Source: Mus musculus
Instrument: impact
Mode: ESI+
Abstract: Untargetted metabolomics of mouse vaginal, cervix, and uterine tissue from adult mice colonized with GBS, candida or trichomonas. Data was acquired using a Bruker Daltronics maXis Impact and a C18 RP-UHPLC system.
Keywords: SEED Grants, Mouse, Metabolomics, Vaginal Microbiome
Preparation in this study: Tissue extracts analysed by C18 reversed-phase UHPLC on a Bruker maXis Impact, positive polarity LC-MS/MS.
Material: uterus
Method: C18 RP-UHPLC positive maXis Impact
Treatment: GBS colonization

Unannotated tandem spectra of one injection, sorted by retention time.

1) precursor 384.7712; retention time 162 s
peak_mz, rel. int.
102.0917, 100
202.1073, 48
123.1160, 18
128.1061, 13
103.0938, 9
184.1688, 8
284.1796, 8
145.0488, 7
384.7686, 7
331.2156, 6

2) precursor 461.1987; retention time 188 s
peak_mz, rel. int.
461.1986, 100
459.1808, 41
129.1030, 4
139.1116, 3
179.0463, 3

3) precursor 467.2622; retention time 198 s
peak_mz, rel. int.
467.2616, 100
465.2300, 44
382.2094, 42
383.2150, 12
129.1027, 5

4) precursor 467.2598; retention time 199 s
peak_mz, rel. int.
467.2618, 100
465.2305, 14
382.2118, 9
121.0477, 3
383.2183, 2

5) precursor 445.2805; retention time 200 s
peak_mz, rel. int.
150.0905, 100
190.1222, 77
235.1443, 18
275.1719, 15
124.0767, 12
191.1241, 11
151.0932, 10
112.0757, 7
102.0936, 7
105.0683, 7

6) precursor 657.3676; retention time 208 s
peak_mz, rel. int.
657.3676, 100
655.3093, 7
129.1034, 6
602.0261, 6

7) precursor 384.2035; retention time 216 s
peak_mz, rel. int.
205.1298, 100
183.1472, 39
156.1374, 21
178.1197, 18
72.0831, 5

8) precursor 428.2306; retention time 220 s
peak_mz, rel. int.
428.2291, 100
425.2196, 28
425.7245, 22
133.0840, 16
89.0613, 14
202.1040, 12
177.1094, 7
218.0967, 6
144.0762, 6
426.2222, 5

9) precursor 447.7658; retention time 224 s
peak_mz, rel. int.
133.0856, 100
177.1109, 66
202.1073, 60
89.0620, 44
134.0912, 30
221.1392, 25

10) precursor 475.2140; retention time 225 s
peak_mz, rel. int.
475.2139, 100
102.0912, 44
123.1167, 24
473.2840, 19
202.1064, 14
403.1929, 13
472.2574, 7
404.1927, 5

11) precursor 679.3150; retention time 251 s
peak_mz, rel. int.
679.3179, 100
110.0708, 2
184.0731, 2
677.3097, 2
490.2312, 2

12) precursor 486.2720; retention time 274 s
peak_mz, rel. int.
486.2739, 100
484.2583, 15
202.1080, 8
134.0580, 6
135.0650, 6

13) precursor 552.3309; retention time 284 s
peak_mz, rel. int.
184.0713, 100
104.1069, 21
552.3306, 19
185.0727, 8
124.9989, 6
534.3115, 5

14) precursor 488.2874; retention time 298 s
peak_mz, rel. int.
488.2883, 100
486.2741, 11
403.2411, 3

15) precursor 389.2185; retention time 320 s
peak_mz, rel. int.
389.2186, 100
149.0223, 6
318.4887, 5
297.4908, 5

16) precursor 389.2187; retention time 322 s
peak_mz, rel. int.
389.2194, 100
387.2088, 2
149.0235, 1
387.1284, 1

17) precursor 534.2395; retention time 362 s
peak_mz, rel. int.
255.2305, 100
256.2347, 21
184.0708, 15
454.2850, 7
244.0846, 4
531.3577, 4

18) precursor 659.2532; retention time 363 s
peak_mz, rel. int.
497.1977, 100
479.1867, 47
498.2011, 24
480.1896, 12
184.0724, 9
343.1945, 7

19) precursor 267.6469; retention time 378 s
peak_mz, rel. int.
184.0717, 100
172.9513, 38
136.9324, 35
125.0005, 29
216.9762, 25
154.9414, 25
190.9624, 21
104.1074, 21
198.9647, 16
240.0988, 15

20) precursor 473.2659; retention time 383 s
peak_mz, rel. int.
433.2316, 100
313.2727, 51
434.2341, 15
120.9669, 12
415.2224, 12
184.0744, 11
195.0011, 11
314.2776, 8
433.1798, 7
308.9486, 6

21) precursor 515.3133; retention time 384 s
peak_mz, rel. int.
459.2481, 100
104.1075, 42
313.2725, 23
146.9814, 17
460.2513, 14
478.3284, 7
86.0979, 6

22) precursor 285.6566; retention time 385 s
peak_mz, rel. int.
184.0721, 100
104.1074, 43
154.9414, 33
131.0014, 25
149.0119, 23
112.9911, 23
172.9506, 23
216.9768, 19
198.9675, 18
136.9306, 17

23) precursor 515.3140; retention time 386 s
peak_mz, rel. int.
459.2478, 100
104.1076, 41
313.2726, 23
146.9813, 19
460.2503, 15
478.3301, 6
86.0979, 5
314.2744, 4

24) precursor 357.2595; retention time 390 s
peak_mz, rel. int.
357.2604, 100
255.2314, 20
184.0726, 8
124.9994, 3
256.2336, 3

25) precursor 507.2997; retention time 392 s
peak_mz, rel. int.
445.2688, 100
184.0718, 51
446.2711, 41
104.1075, 38
475.2125, 31
507.2972, 15
504.3390, 13
476.2153, 12
496.3407, 12
86.0983, 11

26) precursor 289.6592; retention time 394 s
peak_mz, rel. int.
184.0722, 100
104.1082, 44
256.0030, 33
214.9406, 32
112.9919, 29
131.0024, 28
228.9769, 21
125.0002, 20
154.9428, 17
149.0101, 16

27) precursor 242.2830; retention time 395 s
peak_mz, rel. int.
242.2836, 100
85.1017, 15
71.0872, 11
209.0584, 5

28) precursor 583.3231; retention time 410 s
peak_mz, rel. int.
155.0096, 100
184.0727, 43
341.3029, 36
98.9852, 15
267.2672, 11
342.3077, 8
421.2704, 7
317.0610, 7
283.2625, 6
185.0733, 5

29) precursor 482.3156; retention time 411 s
peak_mz, rel. int.
283.2621, 100
284.2655, 21
341.3038, 12

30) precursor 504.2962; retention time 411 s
peak_mz, rel. int.
283.2618, 100
284.2651, 25
504.2965, 24
102.0918, 13
380.3136, 7
341.3043, 4

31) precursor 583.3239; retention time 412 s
peak_mz, rel. int.
155.0099, 100
184.0721, 50
341.3047, 33
217.1050, 25
98.9851, 15
283.2608, 13
267.2685, 13
143.0694, 12
504.2939, 7
317.0624, 6

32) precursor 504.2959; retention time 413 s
peak_mz, rel. int.
283.2624, 100
284.2662, 25
504.2962, 20
184.0724, 13
380.3125, 7
102.0927, 6
104.1070, 5
124.9988, 4

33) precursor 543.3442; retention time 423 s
peak_mz, rel. int.
487.2778, 100
104.1075, 34
341.3027, 20
146.9810, 18
488.2819, 16
86.0978, 5

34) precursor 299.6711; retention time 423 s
peak_mz, rel. int.
184.0718, 100
104.1067, 68
154.9411, 36
136.9295, 31
172.9491, 28
198.9664, 26
228.9784, 25
131.0015, 25
190.9606, 24
216.9746, 23

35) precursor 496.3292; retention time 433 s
peak_mz, rel. int.
283.2618, 100
297.2759, 71
284.2661, 24
184.0732, 22
496.3314, 15
298.2803, 11
494.5640, 4
104.1098, 4

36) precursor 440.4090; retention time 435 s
peak_mz, rel. int.
340.3187, 100
438.5012, 87
313.2721, 61
440.4105, 55
155.0094, 51
184.0701, 47
283.2611, 43
183.0405, 24
314.2763, 22
341.3250, 17

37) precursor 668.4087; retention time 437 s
peak_mz, rel. int.
184.0718, 100
477.3563, 62
478.3586, 22
283.2605, 13
137.0590, 12
311.2913, 10
185.0756, 7
341.3004, 7
483.3662, 4

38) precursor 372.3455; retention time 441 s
peak_mz, rel. int.
311.2932, 100
88.0770, 36
106.0867, 33
312.2971, 18
372.3462, 14

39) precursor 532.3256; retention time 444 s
peak_mz, rel. int.
311.2926, 100
532.3251, 33
312.2964, 28
102.0922, 11
408.3384, 8
184.0729, 8
473.2959, 7
461.2655, 7
104.1055, 5
341.3030, 4

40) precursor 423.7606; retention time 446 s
peak_mz, rel. int.
85.0297, 100
387.2017, 28
184.0715, 26
351.1838, 26
163.0159, 24
144.1015, 22
343.1918, 22
369.1951, 22
369.2960, 19
125.0000, 19

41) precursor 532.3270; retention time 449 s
peak_mz, rel. int.
311.2925, 100
532.3265, 33
312.2959, 22
102.0917, 11
408.3426, 7

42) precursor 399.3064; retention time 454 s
peak_mz, rel. int.
399.3062, 100
311.2925, 6
297.2787, 5
184.0692, 2
283.2591, 2
312.2932, 1
337.2003, 1
175.0135, 1
351.3058, 1
298.2787, 1

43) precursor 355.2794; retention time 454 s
peak_mz, rel. int.
355.2800, 100
184.0705, 12
264.2672, 6
265.2679, 5
335.1876, 4
185.0765, 3
86.0978, 2

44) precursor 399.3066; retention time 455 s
peak_mz, rel. int.
399.3056, 100
311.2931, 22
175.0153, 7
297.2762, 5
184.0719, 4
312.2982, 4
231.0777, 3
283.2604, 2
95.0846, 2
351.2624, 2

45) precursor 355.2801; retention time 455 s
peak_mz, rel. int.
355.2802, 100
184.0716, 29
264.2643, 13
265.2708, 8
86.0978, 7
124.9998, 6
95.0885, 4

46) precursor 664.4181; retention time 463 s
peak_mz, rel. int.
184.0719, 100
311.2922, 15
283.2615, 14
481.3871, 12
664.4246, 9
185.0757, 6

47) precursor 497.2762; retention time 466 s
peak_mz, rel. int.
497.2776, 100
184.0718, 24
371.2625, 21
441.2130, 19
494.5673, 14
362.2602, 13
264.2677, 9
371.7601, 6
442.2181, 6
495.5753, 6

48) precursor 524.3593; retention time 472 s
peak_mz, rel. int.
311.2930, 100
312.2961, 27
184.0718, 20
341.3036, 10
522.5973, 9
524.3585, 8
325.3012, 6
104.1069, 6
258.1008, 4

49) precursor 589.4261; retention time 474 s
peak_mz, rel. int.
589.4270, 100
311.2942, 23
184.0713, 11
312.2947, 6
478.3289, 5
558.0078, 3
393.1895, 2
411.3636, 2
375.1751, 2

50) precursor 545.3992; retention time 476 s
peak_mz, rel. int.
545.4005, 100
311.2893, 13
116.1073, 8
184.0734, 5
542.2980, 4
447.3018, 3
543.3049, 3
341.3019, 3
325.3074, 2

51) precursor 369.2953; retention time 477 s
peak_mz, rel. int.
369.2952, 100
311.2929, 22
184.0728, 4
312.2946, 4

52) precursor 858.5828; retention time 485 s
peak_mz, rel. int.
184.0714, 100
858.5837, 21
799.5116, 10
677.4724, 9
675.5178, 9
856.5689, 8
801.4679, 6
185.0741, 5
800.5188, 5
146.9806, 5

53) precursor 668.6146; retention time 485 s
peak_mz, rel. int.
283.2606, 100
311.2919, 96
668.6175, 47
312.2951, 23
284.2666, 19
184.0706, 5

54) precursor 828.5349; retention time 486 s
peak_mz, rel. int.
184.0715, 100
649.5144, 29
773.5069, 25
146.9807, 20
650.5197, 10
828.5367, 8
774.5097, 8
627.5331, 5
185.0741, 5
86.0977, 4

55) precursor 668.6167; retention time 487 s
peak_mz, rel. int.
283.2603, 100
311.2919, 85
668.6158, 45
312.2963, 18
284.2633, 14
184.0715, 5

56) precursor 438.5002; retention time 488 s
peak_mz, rel. int.
438.4997, 100
184.0710, 11
163.0128, 6
311.2924, 5
337.2035, 3
341.3067, 3

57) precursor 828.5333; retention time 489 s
peak_mz, rel. int.
184.0715, 100
649.5154, 20
773.5070, 19
146.9809, 14
828.5386, 11
650.5189, 7
774.5115, 6
185.0742, 5
627.5318, 5
86.0972, 4

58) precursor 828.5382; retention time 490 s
peak_mz, rel. int.
184.0717, 100
649.5158, 14
773.5064, 13
146.9809, 10
828.5378, 9
185.0749, 5
650.5182, 4

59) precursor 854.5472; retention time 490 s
peak_mz, rel. int.
184.0716, 100
854.5508, 16
793.4594, 14
852.5331, 14
669.4637, 11
795.4757, 10
671.4836, 7
792.4495, 7
794.4646, 6
851.5215, 6

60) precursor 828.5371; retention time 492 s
peak_mz, rel. int.
184.0713, 100
649.5147, 16
773.5064, 14
146.9807, 10
828.5370, 8
650.5176, 5
185.0747, 5
774.5095, 5

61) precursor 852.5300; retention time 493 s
peak_mz, rel. int.
184.0713, 100
793.4594, 17
852.5345, 17
791.4438, 14
669.4684, 13
667.4525, 11
850.5180, 10
795.4741, 10
794.4673, 8
671.4777, 7

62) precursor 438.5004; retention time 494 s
peak_mz, rel. int.
438.5027, 100
184.0701, 10
107.0856, 3
399.2010, 3

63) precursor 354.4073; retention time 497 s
peak_mz, rel. int.
354.4055, 100
264.2649, 39
184.0709, 34
124.9990, 10
86.0980, 9
265.2731, 4

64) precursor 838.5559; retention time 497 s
peak_mz, rel. int.
184.0713, 100
838.5522, 14
779.4785, 14
836.5375, 14
655.4875, 13
653.4709, 10
777.4625, 10
652.4595, 7
780.4805, 6
185.0745, 6

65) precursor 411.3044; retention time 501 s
peak_mz, rel. int.
411.3050, 100
311.2923, 32
312.2915, 7
184.0736, 3

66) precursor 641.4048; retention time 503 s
peak_mz, rel. int.
641.4053, 100
639.3881, 22
283.2601, 5
311.2933, 4
638.3960, 2
638.4714, 2
184.0722, 1
461.3162, 1

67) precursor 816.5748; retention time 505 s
peak_mz, rel. int.
184.0712, 100
630.4755, 46
754.4681, 41
813.5413, 38
629.4720, 32
753.4647, 17
814.5461, 16
755.4708, 14
631.4784, 12
816.5824, 10

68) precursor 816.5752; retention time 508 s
peak_mz, rel. int.
184.0712, 100
630.4756, 19
754.4675, 18
813.5424, 15
629.4728, 15
185.0745, 9
753.4644, 8
814.5481, 8
816.5766, 7
755.4737, 6

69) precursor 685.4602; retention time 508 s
peak_mz, rel. int.
685.4611, 100
184.0716, 20
683.4414, 4
311.2959, 3
335.2141, 3
391.2484, 3
353.2264, 2
683.4019, 2
317.2098, 2
375.2506, 2

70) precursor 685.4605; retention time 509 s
peak_mz, rel. int.
685.4621, 100
184.0699, 19
683.4330, 5
353.2257, 5
335.2145, 4
391.2408, 4
317.2031, 3
311.2883, 3
337.2741, 3
682.4368, 3

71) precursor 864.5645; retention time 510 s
peak_mz, rel. int.
184.0714, 100
862.5508, 14
678.4756, 13
803.4784, 13
802.4697, 12
677.4738, 12
679.4856, 11
864.5712, 11
861.5390, 10
185.0745, 8

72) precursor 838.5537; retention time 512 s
peak_mz, rel. int.
184.0713, 100
655.4877, 24
838.5531, 23
779.4799, 20
780.4846, 10
656.4902, 9
777.4639, 8
836.5394, 6
653.4718, 6
185.0739, 6

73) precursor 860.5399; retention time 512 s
peak_mz, rel. int.
184.0714, 100
858.5931, 13
677.4731, 12
801.4656, 11
860.5376, 11
803.4795, 7
146.9807, 7
679.4865, 7
802.4667, 7
678.4754, 6

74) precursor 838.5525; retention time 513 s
peak_mz, rel. int.
184.0712, 100
655.4877, 29
838.5528, 28
779.4803, 25
656.4907, 11
780.4846, 11
653.4705, 10
777.4637, 10
836.5388, 10
185.0749, 6

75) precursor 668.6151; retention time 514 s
peak_mz, rel. int.
283.2604, 100
311.2914, 93
668.6144, 47
284.2632, 23
312.2944, 22

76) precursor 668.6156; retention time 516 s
peak_mz, rel. int.
283.2601, 100
311.2911, 96
668.6156, 48
312.2945, 22
284.2626, 21

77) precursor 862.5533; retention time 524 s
peak_mz, rel. int.
184.0711, 100
679.4881, 19
803.4813, 18
862.5512, 16
860.5948, 12
804.4836, 10
680.4926, 7
185.0744, 6
805.4935, 6
681.4968, 5

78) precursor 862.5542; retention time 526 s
peak_mz, rel. int.
184.0707, 100
860.5908, 13
803.4778, 11
862.5514, 10
679.4856, 10
185.0744, 7
804.4783, 6
680.4892, 5
859.5917, 5
805.4908, 5

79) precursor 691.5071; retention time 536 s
peak_mz, rel. int.
691.5073, 100
689.4891, 12
184.0690, 7
409.2505, 7
353.2239, 7
688.4734, 6
447.2926, 3
505.3309, 3
354.2308, 3
679.4460, 3

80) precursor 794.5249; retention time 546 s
peak_mz, rel. int.
184.0704, 100
611.4589, 25
735.4506, 20
794.5239, 14
612.4622, 10
736.4531, 8
613.4736, 7
146.9799, 6
737.4648, 6
185.0737, 6

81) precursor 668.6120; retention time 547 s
peak_mz, rel. int.
283.2592, 100
311.2905, 98
668.6131, 50
312.2929, 21
284.2625, 21

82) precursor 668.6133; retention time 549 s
peak_mz, rel. int.
311.2896, 100
283.2588, 97
668.6116, 45
284.2622, 24
312.2941, 23

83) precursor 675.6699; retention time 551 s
peak_mz, rel. int.
184.0707, 100
338.3391, 13
673.4361, 12
185.0724, 10
673.7582, 6
674.0891, 6
673.4860, 6

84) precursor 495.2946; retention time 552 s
peak_mz, rel. int.
495.2946, 100
270.3105, 1

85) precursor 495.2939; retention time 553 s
peak_mz, rel. int.
495.2946, 100
184.0697, 3
242.2817, 2
492.5414, 1

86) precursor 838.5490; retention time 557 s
peak_mz, rel. int.
184.0702, 100
655.4841, 19
838.5485, 18
779.4769, 14
656.4873, 8
146.9799, 7
780.4791, 7
781.4901, 7
657.4937, 6
185.0735, 5

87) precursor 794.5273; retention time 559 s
peak_mz, rel. int.
184.0703, 100
611.4580, 18
735.4500, 17
146.9797, 13
651.5267, 12
794.5228, 10
736.4507, 7
652.5303, 7
612.4627, 6
185.0725, 6

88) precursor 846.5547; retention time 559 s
peak_mz, rel. int.
184.0700, 100
663.4881, 17
846.5500, 13
787.4819, 12
785.4648, 10
146.9798, 8
661.4756, 8
185.0738, 8
664.4922, 7
788.4900, 7

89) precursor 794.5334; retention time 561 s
peak_mz, rel. int.
184.0704, 100
146.9800, 13
611.4583, 11
735.4485, 11
651.5280, 10
794.5229, 7
780.5441, 6
792.5770, 5
736.4498, 5
733.5111, 5

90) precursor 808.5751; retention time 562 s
peak_mz, rel. int.
184.0701, 100
146.9794, 26
808.5748, 26
749.4998, 13
625.5095, 11
805.5449, 9
622.4828, 7
746.4734, 7
750.5051, 6
603.5283, 6

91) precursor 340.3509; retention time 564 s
peak_mz, rel. int.
340.3524, 100
88.0759, 12
338.3374, 3
89.0796, 1

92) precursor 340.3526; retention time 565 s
peak_mz, rel. int.
340.3527, 100
88.0761, 14
338.3374, 4
116.1077, 1

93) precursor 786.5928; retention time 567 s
peak_mz, rel. int.
184.0702, 100
783.5626, 10
146.9794, 10
185.0731, 8
786.5923, 7
724.4897, 5
600.4961, 5

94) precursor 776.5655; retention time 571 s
peak_mz, rel. int.
146.9794, 100
184.0696, 93
721.4698, 80
597.4780, 74
575.4962, 37
598.4816, 21
722.4738, 21
86.0967, 12
576.4999, 10
599.4896, 7

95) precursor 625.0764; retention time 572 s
peak_mz, rel. int.
622.0209, 100
623.0223, 17
539.9982, 11

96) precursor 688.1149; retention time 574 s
peak_mz, rel. int.
184.0699, 100
688.1116, 18
185.0718, 5

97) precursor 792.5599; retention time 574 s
peak_mz, rel. int.
184.0697, 100
649.5074, 23
164.0052, 18
790.5264, 18
146.9788, 14
747.4859, 14
650.5133, 12
185.0726, 9
605.5386, 8
627.5271, 7

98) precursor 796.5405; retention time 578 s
peak_mz, rel. int.
184.0698, 100
613.4706, 18
146.9786, 14
737.4623, 13
796.5389, 12
614.4774, 8
738.4658, 8
185.0727, 7
780.5386, 6
794.5951, 5

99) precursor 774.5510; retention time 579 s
peak_mz, rel. int.
184.0693, 100
146.9799, 16
597.4771, 10
721.4705, 10
774.5536, 9
385.2679, 8
575.4939, 6
185.0741, 6
361.2690, 5

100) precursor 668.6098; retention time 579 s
peak_mz, rel. int.
283.2578, 100
311.2892, 91
668.6097, 46
312.2920, 21
284.2608, 18

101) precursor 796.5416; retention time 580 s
peak_mz, rel. int.
184.0697, 100
613.4708, 15
146.9783, 15
796.5359, 14
737.4642, 11
614.4758, 6
738.4676, 6
185.0721, 6
86.0969, 5
653.5402, 5

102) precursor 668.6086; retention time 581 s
peak_mz, rel. int.
283.2580, 100
311.2884, 95
668.6091, 40
312.2921, 22
284.2605, 20

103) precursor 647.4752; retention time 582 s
peak_mz, rel. int.
647.4759, 100
644.4253, 61
644.0869, 39
644.7568, 36
645.0866, 16
335.2088, 10
645.4473, 9
645.3558, 4
391.2395, 4
645.0411, 3

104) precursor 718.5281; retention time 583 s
peak_mz, rel. int.
577.5106, 100
184.0694, 66
578.5134, 40
264.2643, 13
265.2510, 8
579.5172, 8
715.5041, 7
339.2847, 7
716.7958, 6
239.2304, 5

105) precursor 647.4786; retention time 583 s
peak_mz, rel. int.
647.4765, 100
644.4241, 49
644.0856, 35
644.7582, 32
645.0910, 19
645.4343, 10
391.2368, 8
335.2102, 6
644.3381, 5
644.9812, 3

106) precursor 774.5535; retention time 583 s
peak_mz, rel. int.
184.0695, 100
146.9803, 13
774.5488, 11
597.4753, 7
721.4683, 6
385.2656, 6
575.4982, 5
185.0727, 4

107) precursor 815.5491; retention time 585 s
peak_mz, rel. int.
184.0697, 100
815.5516, 26
146.9785, 10
185.0732, 7
757.5016, 7
812.5995, 6
812.5082, 5
637.4728, 4

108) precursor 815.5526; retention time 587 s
peak_mz, rel. int.
184.0696, 100
815.5524, 37
146.9791, 10
757.5040, 7
185.0725, 6
812.6046, 6
761.4600, 5
637.4724, 5
812.5112, 5

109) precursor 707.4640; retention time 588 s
peak_mz, rel. int.
184.0686, 100
707.4656, 84
652.4507, 11
528.4715, 10
705.4860, 8
705.4191, 6
185.0733, 6
653.4656, 5
529.4785, 5
146.9799, 5

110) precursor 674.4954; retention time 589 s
peak_mz, rel. int.
674.4945, 100
335.2111, 31
391.2400, 17
671.4740, 9
184.0690, 8
336.2171, 6
339.2851, 4
672.4854, 3
672.4133, 3
312.2996, 2

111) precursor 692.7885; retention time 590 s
peak_mz, rel. int.
184.0694, 100
692.7846, 36
185.0725, 8
309.2746, 6
311.2885, 6
689.4949, 6
282.2766, 5
690.4879, 5

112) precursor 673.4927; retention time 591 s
peak_mz, rel. int.
673.4929, 100
335.2140, 11
312.2928, 5
283.2561, 5
391.2419, 5
284.2610, 5
671.4752, 5
670.6097, 3
311.2910, 3
339.2794, 2

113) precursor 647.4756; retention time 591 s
peak_mz, rel. int.
647.4769, 100
645.4606, 81
335.2136, 9
391.2399, 7
333.1977, 6
389.2247, 4
644.4207, 4

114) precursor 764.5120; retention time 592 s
peak_mz, rel. int.
184.0694, 100
185.0730, 13
623.4946, 13
627.5269, 13
761.5766, 7
624.4974, 5
341.2986, 5
625.5104, 4

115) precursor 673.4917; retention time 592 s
peak_mz, rel. int.
673.4920, 100
335.2133, 13
671.4747, 9
391.2375, 6
670.6166, 4
284.2606, 3
312.2914, 3
311.2890, 3
283.2583, 3
336.2173, 3

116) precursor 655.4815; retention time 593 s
peak_mz, rel. int.
655.4811, 100
283.2564, 15
311.2909, 13
319.2184, 9
653.4230, 6
398.3546, 6
653.4690, 5
375.2458, 4
370.3241, 4
255.2263, 4

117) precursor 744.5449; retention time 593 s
peak_mz, rel. int.
603.5267, 100
184.0694, 92
741.4880, 74
741.8205, 71
742.1531, 53
604.5303, 40
605.5403, 37
742.4919, 30
683.4799, 20
558.4747, 19

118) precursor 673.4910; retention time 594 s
peak_mz, rel. int.
673.4911, 100
671.4757, 71
335.2121, 12
284.2607, 9
333.1971, 9
312.2921, 8
311.2887, 7
283.2583, 7
391.2373, 6
184.0699, 5
